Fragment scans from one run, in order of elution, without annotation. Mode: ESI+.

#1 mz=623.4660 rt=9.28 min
623.4663 [100] 621.4324 [13] 620.4528 [9] 620.3774 [8] 579.1244 [3] 486.7854 [3] 395.3610 [6] 362.9472 [3] 343.2091 [3] 337.1047 [3] 315.1515 [3] 226.9537 [7] 216.9292 [3] 212.0997 [4] 211.0924 [22] 184.8825 [3] 164.9172 [4] 101.0690 [4]

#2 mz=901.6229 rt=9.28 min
901.6220 [100] 899.9467 [5] 899.6590 [14] 898.9468 [4] 898.6631 [12] 897.6611 [3] 873.6118 [4] 872.5784 [4] 795.5424 [5] 737.5134 [9] 679.4571 [8] 622.4231 [3] 621.4175 [6] 563.3798 [7] 447.2936 [7] 226.9494 [3] 175.1288 [3] 117.0905 [4]

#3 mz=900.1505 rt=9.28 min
900.1486 [100] 898.6247 [17] 897.6622 [35] 853.5922 [17] 841.9036 [18] 795.5469 [28] 737.5064 [17] 679.4578 [24] 677.4438 [14] 621.4194 [21] 563.3810 [35] 505.3309 [26] 445.2807 [15] 389.2592 [22] 331.2095 [22] 313.2006 [17] 226.9582 [15] 117.0887 [19]

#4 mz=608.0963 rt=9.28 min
606.4340 [28] 605.4509 [100] 605.3852 [20] 604.4616 [26] 505.3398 [21] 467.3127 [25] 447.2901 [40] 389.2548 [43] 371.2358 [21] 319.1902 [74] 313.2016 [23] 305.8605 [20] 286.8577 [24] 267.1800 [38] 186.1226 [34] 157.1024 [20] 117.0900 [40] 81.0280 [35]

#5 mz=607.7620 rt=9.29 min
605.4615 [46] 604.4648 [100] 563.3735 [40] 561.3718 [30] 505.3298 [23] 389.2464 [22] 325.2209 [27] 320.1931 [49] 319.1864 [22] 306.2051 [26] 305.8676 [28] 302.2053 [24] 267.1744 [44] 247.8298 [25] 186.1252 [32] 175.1324 [22] 117.0894 [43] 81.0317 [29]

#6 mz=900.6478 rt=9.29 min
900.6476 [100] 899.1324 [15] 898.6603 [19] 897.6684 [17] 897.6196 [16] 795.5402 [21] 738.5058 [10] 737.5040 [22] 679.4628 [20] 621.4149 [12] 563.3758 [30] 506.3426 [9] 505.3407 [24] 447.2885 [15] 389.2507 [12] 313.1992 [12] 117.0903 [12] 99.0823 [11]

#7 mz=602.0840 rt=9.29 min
600.4230 [15] 600.0681 [23] 599.7349 [18] 599.3963 [34] 505.3332 [11] 467.3088 [9] 438.2939 [13] 320.1943 [15] 319.1862 [100] 267.1752 [11] 248.1692 [8] 247.8280 [20] 228.8164 [8] 226.9499 [9] 186.1242 [11] 158.9629 [13] 117.0899 [15] 81.0311 [13]

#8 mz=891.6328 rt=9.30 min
889.6595 [37] 889.1073 [37] 888.6033 [57] 888.1040 [100] 887.6011 [67] 887.5312 [10] 864.6006 [12] 853.5810 [8] 737.5145 [8] 679.4639 [10] 621.4210 [9] 563.3868 [15] 505.3379 [8] 447.2923 [8] 302.2110 [15] 215.1468 [7] 117.0897 [16] 115.0765 [8]

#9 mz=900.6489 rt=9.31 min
900.6523 [100] 899.1392 [24] 898.6769 [22] 897.6467 [28] 872.5836 [17] 853.5753 [21] 795.5480 [19] 738.4996 [15] 737.4999 [16] 679.4565 [24] 621.4204 [39] 563.3760 [28] 505.3333 [29] 447.2929 [23] 389.2462 [19] 331.2107 [19] 117.0905 [16] 99.0820 [13]

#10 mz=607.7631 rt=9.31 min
605.4296 [73] 604.4601 [100] 603.4114 [56] 563.3753 [74] 447.2950 [96] 438.2903 [64] 389.2497 [80] 305.8727 [61] 273.1800 [55] 267.1797 [60] 247.8350 [63] 215.1417 [70] 186.1251 [63] 175.1315 [57] 157.1051 [62] 117.0909 [74] 99.0802 [58] 81.0326 [58]

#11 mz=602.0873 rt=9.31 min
600.4321 [39] 600.0627 [40] 599.7333 [48] 599.4180 [100] 485.3615 [14] 467.3097 [15] 444.3534 [26] 443.3488 [58] 409.2758 [14] 389.2551 [14] 320.1898 [19] 319.1891 [50] 306.2064 [13] 247.8328 [15] 226.9503 [20] 215.1459 [16] 186.1239 [26] 117.0902 [18]

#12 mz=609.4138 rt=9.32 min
609.4142 [100] 563.3762 [1] 505.3351 [1] 467.3083 [1] 447.2950 [1] 389.2537 [1] 313.2003 [1] 305.8698 [1] 267.1770 [1] 247.8319 [1] 215.1422 [1] 186.1240 [1] 117.0912 [1] 99.0804 [1] 81.0304 [1]

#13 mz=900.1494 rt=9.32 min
900.1492 [100] 897.6462 [13] 896.6166 [11] 853.5781 [16] 795.5470 [21] 738.5060 [11] 737.5106 [18] 680.4596 [11] 679.4594 [33] 621.4189 [22] 585.4478 [10] 564.3818 [17] 563.3765 [35] 561.3602 [10] 505.3320 [17] 447.2921 [22] 389.2498 [18] 313.1961 [10]

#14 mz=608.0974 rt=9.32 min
605.4620 [48] 563.3699 [58] 505.3263 [54] 467.3086 [35] 447.2953 [71] 445.2834 [40] 389.2514 [70] 286.8579 [31] 273.1839 [61] 267.1766 [100] 247.8311 [34] 244.1634 [38] 233.1748 [43] 215.1398 [59] 157.1017 [40] 117.0924 [44] 99.0819 [56] 81.0303 [50]

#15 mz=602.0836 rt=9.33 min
600.4347 [45] 600.0655 [28] 599.7348 [49] 599.4242 [100] 505.3371 [12] 447.2919 [17] 444.3535 [23] 443.3500 [64] 438.2912 [14] 409.2674 [14] 389.2600 [11] 351.2234 [15] 319.1862 [21] 317.1769 [12] 244.1662 [12] 215.1440 [12] 186.1246 [13] 81.0302 [22]

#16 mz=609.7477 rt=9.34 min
609.7482 [100] 563.3787 [1] 561.3594 [1] 505.3351 [1] 447.2929 [1] 438.2875 [1] 389.2533 [1] 380.2504 [1] 313.1967 [1] 302.2064 [1] 267.1776 [1] 247.8298 [1] 244.1666 [1] 186.1245 [1]

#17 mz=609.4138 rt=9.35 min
609.4144 [100] 563.3751 [1] 496.3315 [1] 447.2915 [1] 438.2885 [1] 409.2672 [1] 389.2536 [1] 273.1846 [1] 247.8310 [1] 186.1236 [1] 157.1024 [1]

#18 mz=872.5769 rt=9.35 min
872.5800 [100] 871.0455 [1] 870.5950 [7] 870.1042 [6] 869.6130 [1] 869.5709 [1] 851.0744 [1] 850.5771 [4] 850.0800 [7] 849.5682 [10] 821.5456 [2] 820.5539 [2] 591.3808 [1] 461.2867 [1] 371.2380 [1] 241.1090 [1] 226.9521 [2] 87.0429 [4]

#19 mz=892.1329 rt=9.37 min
889.6210 [16] 889.1033 [29] 888.6057 [59] 888.1014 [100] 887.6025 [20] 865.0881 [13] 864.5926 [8] 795.5395 [10] 737.5048 [8] 679.4627 [9] 563.3792 [11] 505.3408 [7] 447.2915 [8] 389.2567 [8] 331.2278 [8] 244.1646 [10] 186.1250 [7] 117.0908 [10]

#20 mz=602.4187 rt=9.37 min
600.4393 [19] 600.4029 [25] 600.0704 [49] 599.7301 [100] 599.4568 [24] 599.3978 [94] 505.3340 [22] 467.2993 [18] 447.2960 [32] 389.2469 [22] 343.2155 [19] 317.1704 [31] 248.1651 [24] 247.8301 [28] 244.1687 [17] 215.1442 [18] 99.0811 [17] 81.0316 [41]

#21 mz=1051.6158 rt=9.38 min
1051.6149 [100] 1049.6022 [31] 1048.2241 [3] 1047.7258 [2] 996.5544 [3] 995.5601 [4] 995.5021 [2] 977.5381 [2] 922.4908 [4] 921.4957 [7] 882.6713 [4] 882.4968 [2] 881.5013 [2] 865.4094 [2] 791.3642 [2] 679.2333 [2] 654.3470 [2] 226.9529 [3]

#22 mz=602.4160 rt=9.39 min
600.4501 [24] 600.4023 [33] 600.0665 [48] 599.7332 [88] 599.3982 [100] 505.3339 [39] 467.3105 [29] 447.2901 [25] 443.3534 [22] 409.2652 [38] 389.2518 [30] 343.2162 [25] 319.1873 [31] 317.1685 [29] 247.8263 [27] 226.9516 [27] 117.0910 [25] 81.0314 [30]

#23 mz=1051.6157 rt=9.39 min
1051.6188 [100] 1049.7397 [2] 1049.6042 [26] 1048.7255 [3] 1047.7148 [7] 1047.5914 [3] 1047.2124 [2] 996.5596 [3] 995.5545 [6] 939.4883 [3] 922.4851 [3] 921.4861 [5] 903.1253 [5] 883.6774 [3] 882.6578 [5] 865.4161 [2] 365.1897 [3] 251.1246 [5]

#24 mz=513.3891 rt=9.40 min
513.3922 [100] 511.3557 [5] 511.3064 [7] 510.8300 [4] 494.4865 [4] 479.8275 [3] 473.3280 [4] 472.3491 [8] 471.3343 [4] 443.3333 [5] 415.2639 [5] 260.1682 [8] 226.9524 [7] 216.9202 [3] 201.0878 [12] 183.1404 [4] 175.9552 [4] 142.9393 [17]

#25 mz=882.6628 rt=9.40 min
882.6685 [100] 881.0922 [4] 880.6707 [6] 880.5905 [8] 880.1008 [4] 879.6606 [4] 879.6143 [5] 865.0986 [5] 864.5822 [6] 841.9112 [3] 835.5746 [3] 764.5148 [4] 607.3105 [3] 607.2549 [3] 233.1755 [4] 227.2034 [3] 217.1012 [3] 87.0428 [5]

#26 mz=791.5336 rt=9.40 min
791.5314 [100] 789.5675 [26] 789.0653 [12] 788.8805 [11] 788.5649 [14] 788.2084 [5] 787.5706 [14] 769.0334 [6] 768.5341 [10] 765.8793 [6] 765.5282 [7] 765.1907 [13] 764.8677 [24] 764.5148 [9] 757.0154 [4] 747.4861 [4] 631.4828 [4] 226.9472 [7]

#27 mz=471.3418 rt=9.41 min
471.3419 [100] 469.2109 [1] 468.2769 [1] 413.3360 [1] 412.3233 [2] 411.3236 [3] 404.2659 [1] 337.0976 [2] 337.0301 [1] 320.8659 [1] 309.1116 [1] 250.0308 [1] 226.9517 [1] 200.9495 [2] 171.0136 [1] 158.9624 [1] 127.0869 [1] 104.9922 [12]

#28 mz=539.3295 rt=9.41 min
539.3317 [18] 537.3914 [5] 537.2452 [5] 536.6097 [6] 472.3458 [34] 471.3407 [100] 464.6521 [5] 411.3174 [9] 372.1637 [4] 281.2914 [4] 243.1339 [13] 202.9918 [5] 104.9917 [13]

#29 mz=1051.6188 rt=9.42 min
1051.6195 [100] 1049.6039 [10] 1048.7361 [3] 1047.7007 [7] 996.5491 [4] 995.5470 [5] 922.4766 [3] 921.4805 [5] 902.6336 [3] 893.4808 [2] 883.6722 [2] 865.4203 [4] 819.4189 [2] 791.3446 [3] 471.3439 [5] 453.0355 [2] 251.1251 [3] 226.9525 [4]

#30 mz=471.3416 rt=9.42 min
471.3398 [100] 469.3854 [1] 469.3118 [3] 466.8955 [1] 415.9485 [1] 412.3199 [2] 411.3191 [2] 338.1162 [1] 337.1105 [2] 329.0999 [1] 265.9701 [1] 226.9365 [1] 184.8894 [1] 133.0250 [1] 119.0090 [1] 105.9973 [1] 104.9920 [16] 84.0746 [1]

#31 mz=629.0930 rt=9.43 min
629.0946 [100] 627.4574 [14] 626.4872 [5] 625.4741 [3] 621.4182 [2] 610.4253 [3] 610.0846 [3] 609.7413 [9] 609.4131 [9] 389.2454 [2] 387.2354 [3] 345.2045 [3] 318.1700 [3] 317.1687 [3] 305.8803 [2] 226.9532 [8] 157.0999 [2] 87.0424 [2]

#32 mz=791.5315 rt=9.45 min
791.5311 [100] 789.5656 [16] 788.9978 [3] 788.9193 [6] 788.5977 [13] 788.5220 [7] 787.5591 [5] 787.0220 [4] 768.5306 [5] 765.5189 [3] 765.1907 [15] 764.8598 [33] 764.5266 [8] 747.4790 [6] 740.0267 [3] 681.4839 [4] 226.9476 [8] 101.0724 [4]

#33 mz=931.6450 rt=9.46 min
931.6450 [100] 930.1239 [2] 929.7978 [1] 929.6594 [10] 929.1741 [3] 928.6699 [2] 927.6393 [1] 903.6074 [1] 903.1277 [2] 902.6273 [2] 902.0980 [3] 901.6058 [3] 621.4165 [2] 589.4426 [2] 587.4715 [1] 447.2923 [1] 226.9529 [1] 117.0927 [2]

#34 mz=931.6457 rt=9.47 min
931.6454 [100] 930.0219 [1] 929.6690 [6] 929.1699 [4] 928.6550 [1] 928.6027 [1] 928.1561 [1] 927.6475 [1] 903.1154 [1] 902.6168 [1] 902.1007 [2] 901.5968 [3] 853.5781 [1] 737.4979 [1] 679.4583 [1] 621.4198 [1] 447.2996 [1] 117.0916 [1]

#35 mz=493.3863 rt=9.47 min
493.3865 [100] 454.3482 [1] 383.2645 [1] 382.2637 [5] 381.2617 [19] 381.2064 [1] 270.1447 [1] 269.1373 [2] 223.1270 [1] 158.9643 [2] 90.9776 [1]

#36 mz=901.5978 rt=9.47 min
901.6002 [100] 899.6206 [5] 899.2672 [2] 899.1199 [6] 898.9400 [2] 898.6267 [1] 897.7002 [1] 897.6407 [1] 880.1133 [2] 879.5936 [5] 879.0994 [6] 878.5972 [6] 856.0950 [1] 849.5687 [2] 429.2767 [1] 226.9497 [2] 203.1292 [1] 87.0446 [3]

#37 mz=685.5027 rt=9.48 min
685.5037 [78] 683.4913 [9] 629.4325 [6] 629.0911 [7] 628.7568 [7] 402.2331 [29] 401.2298 [100]

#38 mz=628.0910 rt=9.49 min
628.0898 [100] 626.4993 [8] 625.4877 [13] 563.3804 [4] 505.3333 [5] 503.3180 [5] 447.2869 [5] 445.2759 [6] 409.2644 [7] 389.2521 [8] 380.2448 [5] 371.2497 [4] 317.1666 [7] 305.8726 [4] 248.1607 [6] 226.9492 [6] 186.1267 [5] 117.0905 [6]

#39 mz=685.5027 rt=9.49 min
685.5007 [77] 683.4905 [12] 683.4378 [7] 629.0989 [13] 628.7638 [9] 403.2380 [5] 402.2327 [18] 401.2292 [100]

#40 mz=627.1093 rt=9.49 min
627.1073 [33] 625.4892 [100] 625.3965 [45] 621.4246 [52] 563.3737 [65] 505.3346 [37] 447.2859 [46] 438.2879 [27] 409.2667 [28] 389.2472 [49] 371.2428 [31] 317.1697 [37] 305.8733 [44] 247.8278 [28] 226.9530 [36] 215.1447 [40] 175.1320 [41] 117.0926 [30]

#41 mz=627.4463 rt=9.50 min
625.4891 [100] 621.7720 [15] 621.4303 [21] 603.4085 [17] 563.3762 [19] 505.3320 [21] 447.2916 [23] 409.7730 [16] 389.2560 [26] 306.2052 [19] 305.8733 [17] 286.8622 [15] 267.1795 [16] 247.8303 [32] 226.9536 [31] 215.1438 [15] 186.1216 [16] 157.1049 [15]

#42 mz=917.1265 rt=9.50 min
917.1267 [100] 915.6199 [21] 915.1591 [5] 914.6622 [9] 914.1496 [7] 913.6470 [11] 894.1196 [13] 893.6127 [13] 854.6096 [4] 853.5780 [4] 795.5541 [5] 793.5261 [5] 737.5086 [8] 621.4108 [6] 505.3467 [5] 447.2892 [5] 302.2043 [4] 175.1316 [5]

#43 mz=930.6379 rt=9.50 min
930.6389 [100] 928.6525 [9] 928.1658 [4] 927.6537 [6] 902.6085 [6] 902.0974 [5] 901.5939 [16] 795.5413 [6] 738.5128 [4] 737.5008 [5] 679.4676 [4] 621.4241 [9] 563.3762 [8] 505.3309 [6] 447.2905 [4] 389.2559 [4] 226.9502 [4] 117.0876 [4]

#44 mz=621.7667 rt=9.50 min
620.0795 [22] 619.7531 [24] 619.4861 [24] 619.4180 [82] 619.3758 [54] 619.0782 [97] 618.7454 [100] 505.3424 [14] 496.3293 [13] 447.2921 [13] 380.2509 [18] 307.1890 [42] 273.1900 [17] 267.1776 [28] 247.8290 [16] 117.0906 [23] 99.0799 [14] 81.0311 [18]

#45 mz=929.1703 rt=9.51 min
929.1690 [100] 926.7007 [18] 926.6569 [16] 925.6328 [23] 853.5873 [24] 796.5432 [16] 795.5443 [19] 737.4919 [21] 679.4661 [35] 621.4102 [29] 563.3818 [24] 561.3583 [15] 505.3306 [23] 447.2909 [34] 389.2493 [28] 331.2105 [18] 226.9497 [16] 117.0909 [20]

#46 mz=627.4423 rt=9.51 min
625.4919 [100] 621.4204 [43] 563.3822 [30] 505.3309 [37] 447.2912 [30] 438.7902 [24] 409.2615 [22] 343.2230 [23] 325.2172 [22] 317.1754 [36] 273.1824 [24] 267.1758 [29] 247.8295 [53] 186.1246 [33] 175.1337 [28] 117.0898 [42] 99.0786 [25] 81.0314 [23]

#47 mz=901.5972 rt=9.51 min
901.5996 [100] 899.9433 [2] 899.6229 [10] 899.2855 [2] 899.1259 [5] 897.6385 [3] 879.6060 [6] 879.0956 [12] 878.5961 [9] 873.1066 [1] 850.0720 [1] 849.5800 [2] 842.2571 [2] 815.0300 [1] 587.5551 [2] 365.1362 [2] 226.9515 [3] 87.0437 [4]

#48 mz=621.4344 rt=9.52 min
619.7438 [27] 619.4899 [19] 619.4196 [56] 619.3629 [38] 619.0837 [100] 618.7449 [86] 618.4050 [13] 617.9167 [14] 467.3033 [15] 447.2921 [15] 409.2697 [13] 389.2488 [12] 313.2000 [12] 307.1893 [14] 305.8766 [17] 302.2072 [17] 247.8310 [21] 81.0314 [12]

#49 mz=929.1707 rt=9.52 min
929.1667 [100] 927.6472 [15] 925.6373 [11] 911.6324 [10] 901.5963 [11] 853.5822 [19] 795.5421 [22] 737.5024 [25] 680.4572 [10] 679.4590 [28] 621.4218 [36] 563.3767 [19] 505.3456 [11] 447.2899 [17] 389.2675 [15] 331.2085 [9] 226.9499 [9] 117.0883 [15]

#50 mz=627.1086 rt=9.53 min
627.1125 [42] 625.4941 [98] 621.4250 [56] 563.3755 [33] 505.3368 [34] 496.3268 [26] 447.2943 [41] 389.2524 [28] 331.2083 [29] 317.1713 [100] 286.8613 [26] 273.1887 [31] 267.1772 [40] 247.8291 [28] 244.1639 [41] 226.9491 [29] 186.1246 [45] 117.0909 [38]

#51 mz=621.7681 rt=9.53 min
619.7515 [25] 619.4158 [84] 619.3685 [42] 619.0815 [87] 618.7451 [100] 618.4807 [16] 618.4146 [22] 505.3324 [17] 496.3315 [18] 447.2896 [31] 389.2480 [18] 380.2496 [19] 247.8280 [20] 244.1664 [19] 186.1246 [17] 175.1337 [24] 117.0914 [34] 115.0746 [15]

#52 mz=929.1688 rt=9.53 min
929.1670 [100] 927.6585 [18] 926.6860 [10] 926.6436 [12] 925.6553 [11] 911.6217 [15] 901.6152 [13] 853.5817 [14] 795.5453 [31] 737.5038 [23] 679.4623 [24] 621.4173 [34] 563.3771 [21] 505.3379 [22] 447.2957 [11] 389.2489 [11] 331.2091 [10] 233.1765 [14]

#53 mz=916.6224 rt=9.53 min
916.6238 [100] 914.6481 [9] 914.1379 [6] 913.6733 [8] 913.6282 [6] 894.6249 [8] 894.1227 [5] 893.6177 [8] 795.5444 [7] 679.4630 [7] 621.4135 [6] 447.2899 [5] 313.1983 [4] 273.1897 [4] 233.1744 [5] 175.1346 [5] 117.0915 [5] 99.0796 [5]

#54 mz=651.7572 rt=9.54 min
649.4680 [10] 648.4390 [7] 630.4280 [5] 630.1017 [12] 629.7657 [23] 629.4299 [58] 629.0956 [100] 628.7601 [84] 628.0900 [7] 338.1064 [14] 337.1040 [84]

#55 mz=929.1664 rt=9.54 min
929.1698 [100] 927.6346 [19] 926.6532 [11] 925.6414 [13] 911.6237 [12] 853.5885 [16] 795.5330 [18] 793.6000 [11] 792.5967 [33] 737.5025 [25] 680.4648 [11] 679.4604 [19] 621.4177 [26] 563.3764 [16] 505.3358 [23] 447.2960 [19] 389.2578 [11] 175.1290 [11]

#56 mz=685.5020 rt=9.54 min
685.5005 [99] 683.5571 [5] 683.4836 [9] 629.7657 [5] 629.4260 [9] 629.0906 [18] 628.7637 [11] 402.2327 [28] 401.2291 [100]

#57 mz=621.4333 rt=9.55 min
619.4157 [71] 619.3739 [46] 619.0798 [100] 618.7438 [77] 526.3676 [19] 496.3309 [18] 447.2889 [40] 438.2901 [26] 409.2654 [27] 380.2449 [22] 273.1862 [22] 267.1756 [24] 247.8279 [43] 228.8169 [17] 215.1463 [16] 186.1236 [26] 99.0801 [17] 81.0316 [27]

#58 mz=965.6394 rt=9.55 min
963.7028 [5] 962.6386 [5] 933.6472 [9] 933.1522 [20] 932.6517 [53] 932.1480 [100] 931.6467 [87] 931.1274 [6]

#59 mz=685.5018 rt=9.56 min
685.5017 [80] 683.4882 [8] 647.3542 [6] 629.7700 [4] 629.4288 [5] 629.0916 [11] 628.7554 [18] 403.2454 [8] 402.2333 [23] 401.2293 [100] 399.2139 [6]

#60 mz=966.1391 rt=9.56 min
961.6651 [5] 933.6533 [6] 933.1501 [18] 932.6509 [48] 932.1458 [89] 931.6453 [100] 338.1036 [5] 337.1024 [5] 226.9523 [4]

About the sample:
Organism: Homo sapiens
Instrument: maXis
Material: feces
Dataset: Danone fermentation study
